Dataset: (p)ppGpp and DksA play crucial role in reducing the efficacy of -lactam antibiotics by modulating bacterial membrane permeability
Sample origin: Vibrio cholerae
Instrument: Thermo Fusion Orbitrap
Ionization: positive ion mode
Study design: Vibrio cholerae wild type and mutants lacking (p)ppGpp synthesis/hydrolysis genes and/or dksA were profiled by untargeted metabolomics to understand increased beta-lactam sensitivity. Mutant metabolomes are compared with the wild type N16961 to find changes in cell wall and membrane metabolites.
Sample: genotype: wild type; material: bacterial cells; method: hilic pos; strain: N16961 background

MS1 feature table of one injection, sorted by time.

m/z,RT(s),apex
758.1757,65,6.1e4
350.3258,65,4.1e4
367.2377,65,3.1e4
282.2791,65,2.9e4
300.2896,66,9.2e4
796.5693,66,7.8e4
513.2481,66,6.8e4
732.5467,68,9.7e4
515.2637,68,9.4e4
531.2588,68,9.0e4
228.1959,68,7.7e4
664.4616,68,5.2e4
374.2438,68,3.9e4
155.1067,68,1.9e4
167.1067,68,1.6e4
339.2893,70,1.0e5
689.9934,70,7.9e4
431.2066,70,7.6e4
297.1333,70,6.4e4
274.1649,70,5.5e4
353.2224,70,5.2e4
571.2304,70,4.6e4
251.1641,70,3.9e4
269.1747,70,2.8e4
528.3296,72,1.0e5
770.0486,72,9.0e4
429.1908,72,8.5e4
485.1571,72,8.2e4
733.5181,72,8.0e4
123.0805,72,7.5e4
712.0067,72,6.3e4
563.0687,72,6.2e4
577.7441,72,5.6e4
341.1361,72,3.9e4
332.2068,72,3.1e4
121.1012,72,2.5e4
181.1223,72,2.1e4
387.1783,72,2.1e4
447.2506,74,7.0e4
357.1311,74,6.5e4
464.2280,74,5.8e4
336.2017,74,5.2e4
592.4196,74,4.3e4
539.3841,74,4.2e4
213.8472,74,4.0e4
309.2273,74,2.9e4
101.0598,74,2.1e4
141.0911,74,2.0e4
403.1729,75,6.6e4
329.1361,75,5.3e4
505.3120,75,4.6e4
287.7797,75,3.8e4
304.1755,75,2.5e4
281.1747,75,2.2e4
115.0755,75,2.0e4
359.1466,75,1.6e4
499.3377,77,8.6e4
675.4398,77,6.1e4
415.1730,77,3.1e4
371.1468,77,2.7e4
680.4863,81,9.1e4
244.1907,81,8.0e4
623.5360,81,7.6e4
758.4971,81,7.2e4
346.2227,81,6.0e4
316.3209,81,5.2e4
748.5127,81,5.2e4
746.4966,81,4.3e4
712.4893,81,3.6e4
134.0635,81,1.5e4
476.2749,82,8.9e4
628.3831,82,8.7e4
672.4092,82,8.5e4
242.2842,82,8.4e4
650.3959,82,7.9e4
584.3564,82,7.5e4
344.2275,82,7.5e4
300.2020,82,7.1e4
834.5492,82,6.3e4
388.2540,82,6.2e4
608.3865,82,6.1e4
190.0533,82,5.7e4
716.9371,82,5.3e4
474.2593,82,4.5e4
562.3439,82,4.5e4
540.3303,82,4.5e4
372.2746,82,4.4e4
387.3219,82,4.0e4
518.3175,82,3.9e4
496.3040,82,3.8e4
315.1341,82,3.7e4
365.1574,82,3.4e4
497.2359,82,2.5e4
638.8470,82,2.1e4
516.3018,82,2.1e4
760.4615,82,1.9e4
230.2479,84,1.0e5
140.0020,84,9.4e4
556.2203,84,7.9e4
528.1890,84,6.9e4
606.3718,84,5.4e4
514.2307,84,3.8e4
194.1176,84,2.3e4
234.9172,86,9.7e4
138.9384,86,7.7e4
181.0285,86,7.7e4
122.9246,86,6.1e4
215.2230,86,5.4e4
277.1048,86,4.6e4
218.9433,86,4.4e4
165.0509,86,4.1e4
120.9664,86,3.2e4
316.1756,86,2.4e4
256.1755,86,2.2e4
236.9153,86,2.2e4
176.8754,86,2.0e4
398.3125,86,1.9e4
247.0748,86,1.5e4
200.0230,86,1.3e4
249.9337,86,1.0e4
340.2595,88,8.4e4
453.3436,88,6.7e4
285.2285,88,4.9e4
239.1489,88,4.5e4
566.4277,88,4.2e4
265.1313,88,3.4e4
97.0398,88,2.8e4
158.0125,88,2.3e4
378.2155,88,2.1e4
491.2994,88,1.9e4
94.9297,88,1.8e4
174.1601,88,1.5e4
199.0012,88,1.4e4
604.3834,88,1.4e4
739.5314,88,1.2e4
146.0812,88,1.0e4
245.1860,90,7.9e4
164.9351,90,7.2e4
138.0914,90,2.9e4
299.1984,90,2.6e4
558.4886,90,2.4e4
164.0931,90,2.2e4
618.4444,90,1.9e4
305.2687,90,1.8e4
123.0709,90,1.8e4
526.5404,90,1.8e4
679.5115,90,1.7e4
134.0813,90,1.4e4
212.1492,90,1.2e4
217.1051,90,1.2e4
330.2388,90,1.2e4
604.4679,90,1.0e4
129.1023,90,9.9e3
166.9332,90,9.8e3
137.0710,90,9.0e3
133.0860,90,8.0e3
153.1275,90,7.9e3
104.9924,90,7.4e3
124.0524,91,1.0e5
260.7609,91,1.0e5
320.7167,91,6.6e4
410.6234,91,5.9e4
394.6493,91,5.7e4
412.6207,91,5.3e4
486.5532,91,5.2e4
264.7555,91,4.9e4
484.5559,91,4.7e4
151.0965,91,4.6e4
96.9219,91,4.1e4
318.7196,91,4.1e4
560.4858,91,3.3e4
488.5506,91,2.9e4
472.5765,91,2.9e4
542.5142,91,2.8e4
414.6181,91,2.5e4
271.1307,91,2.5e4
378.6753,91,2.4e4
562.4831,91,2.2e4
452.6077,91,2.1e4
202.1074,91,2.1e4
636.4158,91,1.9e4
289.1413,91,1.9e4
178.0355,91,1.7e4
602.4702,91,1.6e4
170.8544,91,1.6e4
495.6008,91,1.6e4
616.4471,91,1.6e4
764.5436,91,1.6e4
98.9190,91,1.6e4
474.5740,91,1.4e4
173.0785,91,1.4e4
127.1231,91,1.4e4
638.4130,91,1.4e4
694.3739,91,1.4e4
511.5748,91,1.3e4
173.1285,91,1.3e4
172.8514,91,1.2e4
530.5352,91,1.2e4
622.4390,91,1.2e4
490.5482,91,1.2e4
